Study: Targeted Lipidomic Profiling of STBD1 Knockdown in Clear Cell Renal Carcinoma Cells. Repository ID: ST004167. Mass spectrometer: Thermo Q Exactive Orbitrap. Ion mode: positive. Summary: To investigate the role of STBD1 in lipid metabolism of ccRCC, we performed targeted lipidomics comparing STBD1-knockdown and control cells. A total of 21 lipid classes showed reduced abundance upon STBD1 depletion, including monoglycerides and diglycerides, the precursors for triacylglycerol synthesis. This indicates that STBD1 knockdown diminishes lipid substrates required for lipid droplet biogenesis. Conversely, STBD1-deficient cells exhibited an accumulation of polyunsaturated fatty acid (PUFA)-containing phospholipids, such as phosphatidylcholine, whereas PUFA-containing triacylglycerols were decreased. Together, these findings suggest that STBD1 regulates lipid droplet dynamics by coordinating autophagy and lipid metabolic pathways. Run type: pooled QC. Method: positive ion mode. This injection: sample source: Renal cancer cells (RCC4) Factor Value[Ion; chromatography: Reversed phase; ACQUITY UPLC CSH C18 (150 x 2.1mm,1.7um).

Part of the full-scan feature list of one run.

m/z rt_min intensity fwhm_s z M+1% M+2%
798.5402 10.86 7.2e4 11 - - -
657.4854 10.86 7.1e4 17 - - -
690.5391 10.86 5.2e4 26 - - -
756.6347 10.88 6.2e5 6 1 48 -
738.6237 10.88 3.2e5 6 1 48 -
776.5585 10.88 2.9e5 8 1 47 -
1578.1446 10.88 1.9e5 13 1 80 42
636.5566 10.88 1.4e5 8 1 44 -
1359.8507 10.88 1.1e5 8 1 72 -
1450.9135 10.88 1.1e5 6 - - -
829.7985 10.88 1.1e5 21 - - -
731.5196 10.88 9.3e4 13 2 80 -
789.6972 10.88 8.3e4 8 - - -
1604.1613 10.88 6.7e4 10 - - -
868.6194 10.88 6.0e4 8 - - -
763.7774 10.88 5.8e4 24 - - -
765.7761 10.88 4.3e4 16 - - -
776.6168 10.91 5.5e5 10 1 57 -
1536.0974 10.91 3.9e5 8 1 95 51
846.6354 10.91 2.9e5 11 1 57 -
1556.1621 10.91 2.9e5 10 1 101 59
847.6905 10.91 2.9e5 8 - - -
862.6305 10.91 2.8e5 14 1 55 -
1534.1778 10.91 2.6e5 6 1 108 25
677.6922 10.91 2.5e5 6 - - -
786.6377 10.91 2.2e5 13 1 43 -
784.5263 10.91 2.2e5 8 1 58 -
858.5214 10.91 1.7e5 16 1 54 -
1500.1383 10.91 1.2e5 6 - - -
1582.1765 10.91 1.2e5 6 1 117 -
823.6406 10.91 7.9e4 11 - - -
1522.1174 10.91 7.3e4 6 - - -
509.5769 10.91 7.3e4 6 - - -
366.1391 10.91 7.0e4 10 - - -
830.5225 10.91 6.9e4 10 - - -
1291.8596 10.91 5.7e4 8 - - -
1530.1502 10.91 5.3e4 10 - - -
680.4806 10.91 5.2e4 29 - - -
681.4841 10.91 5.0e4 22 - - -
302.3049 10.91 4.9e4 19 - - -
265.2161 10.91 4.5e4 40 - - -
569.9642 10.91 4.0e4 16 - - -
237.2208 10.91 3.9e4 10 - - -
920.4925 10.91 3.7e4 10 - - -
790.5325 10.93 7.5e5 13 1 46 11
716.5593 10.93 6.1e5 11 1 52 -
787.6702 10.93 4.2e5 8 - - -
824.6531 10.93 3.6e5 11 1 52 -
1518.1464 10.93 1.9e5 6 1 81 51
614.5489 10.93 1.8e5 8 - - -
1558.0785 10.93 1.7e5 10 1 82 -
369.3516 10.93 1.5e5 6 - - -
1540.1289 10.93 1.4e5 8 1 91 -
631.5657 10.93 1.1e5 10 1 46 -
684.5780 10.93 1.0e5 13 1 54 -
816.5508 10.93 9.3e4 21 - - -
640.5647 10.93 7.8e4 5 - - -
1562.1073 10.93 7.6e4 6 1 68 -
852.5038 10.93 7.4e4 11 - - -
665.5344 10.93 7.0e4 10 - - -
339.2891 10.93 6.7e4 14 - - -
707.7973 10.93 6.5e4 8 - - -
584.4710 10.93 6.2e4 33 - - -
994.7163 10.93 5.9e4 10 - - -
355.2840 10.93 5.5e4 40 - - -
313.2371 10.93 4.8e4 24 - - -
428.3851 10.93 4.7e4 39 - - -
722.5286 10.93 4.2e4 39 - - -
761.6540 10.96 3.5e5 8 1 52 -
794.5670 10.96 3.2e5 13 1 58 -
980.7014 10.96 3.2e5 6 1 70 -
632.6343 10.96 2.1e5 8 1 52 -
812.7018 10.96 2.0e5 6 - - -
794.6868 10.96 1.4e5 10 1 50 -
1247.8388 10.96 1.3e5 6 - - -
535.5928 10.96 1.2e5 6 - - -
958.7186 10.96 9.8e4 6 - - -
783.6361 10.96 9.8e4 8 - - -
738.5418 10.96 9.1e4 11 - - -
563.4430 10.96 7.1e4 8 - - -
274.0918 10.96 6.3e4 10 - - -
859.8451 10.96 5.8e4 11 1 63 -
502.3168 10.96 4.9e4 37 - - -
311.2215 10.96 4.6e4 39 - - -
600.4686 10.96 4.5e4 29 - - -
437.4343 10.96 3.6e4 26 - - -
1287.8296 10.99 6.4e5 6 1 78 33
612.5929 10.99 5.2e5 10 1 40 10
808.6669 10.99 4.3e5 6 1 38 -
790.6561 10.99 1.4e5 6 1 67 -
536.6134 10.99 9.7e4 6 - - -
1310.8148 10.99 9.0e4 5 - - -
926.5100 10.99 6.6e4 18 1 45 -
692.5594 10.99 4.5e4 22 - - -
628.6029 10.99 4.2e4 8 - - -
807.6072 10.99 3.8e4 6 - - -
527.4353 10.99 3.6e4 29 - - -
804.6334 11.02 7.8e5 8 1 47 -
561.6085 11.02 9.6e4 8 - - -
662.6061 11.02 8.8e4 6 - - -
848.4935 11.02 4.6e4 18 - - -
1146.3277 11.04 2.4e5 6 1 105 101
662.6929 11.04 2.0e5 11 1 40 -
623.6448 11.04 1.7e5 6 1 53 -
698.2192 11.04 1.5e5 6 1 69 40
673.5158 11.04 5.0e4 8 - - -
350.2667 11.04 3.8e4 35 - - -
821.6545 11.07 1.0e5 16 1 49 -
733.7267 11.07 7.8e4 10 1 44 -
454.9226 11.07 7.2e4 6 - - -
626.5145 11.09 5.7e5 8 1 36 -
609.5346 11.09 4.4e5 6 - - -
1198.0922 11.09 4.0e5 6 1 83 33
799.6704 11.09 2.9e5 11 1 55 15
848.6544 11.09 1.9e5 21 1 71 -
599.4917 11.09 1.5e5 15 2 97 -
678.5276 11.09 1.5e5 6 1 47 -
605.5857 11.09 1.5e5 6 - - -
813.6854 11.09 1.3e5 16 1 41 -
757.5931 11.09 9.6e4 15 - - -
1197.7980 11.09 9.4e4 10 1 71 -
299.2581 11.09 7.3e4 11 - - -
698.5933 11.09 6.0e4 22 - - -
1175.8149 11.09 5.3e4 6 1 90 -
294.9518 11.09 4.9e4 24 - - -
603.4968 11.12 3.0e5 8 1 43 -
667.5280 11.12 2.4e5 10 1 52 -
662.5723 11.12 7.2e4 6 - - -
832.6086 11.12 4.6e4 10 1 71 -
216.9227 11.12 4.0e4 23 - - -
740.5563 11.12 3.7e4 7 - - -
806.8196 11.15 2.1e5 21 1 64 19
798.6009 11.15 1.7e5 18 1 52 -
689.5334 11.15 1.1e5 18 - - -
773.7615 11.15 5.6e4 7 - - -
705.7347 11.15 3.8e4 16 - - -
683.5015 11.15 3.6e4 10 - - -
565.5674 11.18 2.4e5 8 1 43 -
587.5492 11.18 1.1e5 8 - - -
666.6873 11.18 1.1e5 7 - - -
666.6403 11.18 1.0e5 8 - - -
804.5899 11.18 9.9e4 8 1 55 -
644.5985 11.18 8.8e4 8 - - -
933.6919 11.18 7.9e4 8 - - -
802.5760 11.18 6.5e4 19 1 50 -
661.6150 11.18 5.7e4 13 - - -
649.5173 11.20 4.4e5 6 1 46 -
780.5908 11.20 3.9e5 21 1 50 -
666.5803 11.20 3.1e5 8 1 49 -
824.6150 11.20 2.9e5 13 1 47 14
1116.7786 11.20 2.7e5 8 1 75 31
630.6188 11.20 2.7e5 6 1 50 -
732.7462 11.20 2.0e5 23 1 52 -
629.5125 11.20 1.9e5 8 1 46 -
1470.9418 11.20 1.8e5 7 1 73 -
850.6300 11.20 1.4e5 11 1 53 -
648.6295 11.20 1.1e5 6 - - -
627.5362 11.20 1.0e5 6 - - -
776.7722 11.20 9.0e4 21 - - -
665.4923 11.20 8.7e4 6 - - -
626.5882 11.20 8.6e4 7 - - -
870.6335 11.20 8.0e4 19 1 50 -
835.6666 11.20 7.5e4 18 1 49 -
972.7361 11.20 7.2e4 8 - - -
888.6461 11.20 6.2e4 24 1 63 -
791.5669 11.20 4.1e4 26 - - -
892.6041 11.20 3.8e4 16 - - -
644.5628 11.20 3.8e4 7 - - -
824.5570 11.20 3.7e4 16 - - -
794.6040 11.23 5.8e5 13 1 46 -
754.5753 11.23 5.2e5 10 1 47 -
828.6488 11.23 4.6e5 15 1 54 -
866.6644 11.23 1.9e5 23 1 60 17
660.6772 11.23 1.3e5 8 1 46 -
607.7019 11.23 1.2e5 6 - - -
1492.9235 11.23 1.1e5 8 1 78 -
776.5591 11.23 1.0e5 10 - - -
675.5331 11.23 8.6e4 8 - - -
856.6635 11.23 6.0e4 7 - - -
893.6827 11.23 4.5e4 18 - - -
840.5904 11.23 4.1e4 10 - - -
806.6486 11.26 7.2e5 6 1 48 13
1130.7551 11.26 5.1e5 6 1 66 26
1108.7729 11.26 3.8e5 8 1 77 29
784.6671 11.26 1.8e5 8 1 50 -
536.6135 11.26 1.7e5 8 - - -
685.4362 11.26 1.1e5 34 - - -
1090.7636 11.26 7.3e4 6 - - -
622.6136 11.26 7.1e4 6 - - -
460.2695 11.26 6.8e4 39 - - -
668.6554 11.26 6.4e4 6 - - -
873.6539 11.26 6.2e4 15 - - -
623.6176 11.26 5.0e4 8 - - -
862.5918 11.26 3.9e4 15 1 61 -
298.2459 11.26 3.7e4 26 - - -
758.6512 11.29 3.1e5 6 1 46 -
717.5654 11.29 2.2e5 13 - - -
1289.8451 11.29 1.5e5 5 - - -
1267.8635 11.29 1.5e5 8 1 75 28
660.5905 11.29 8.0e4 8 - - -
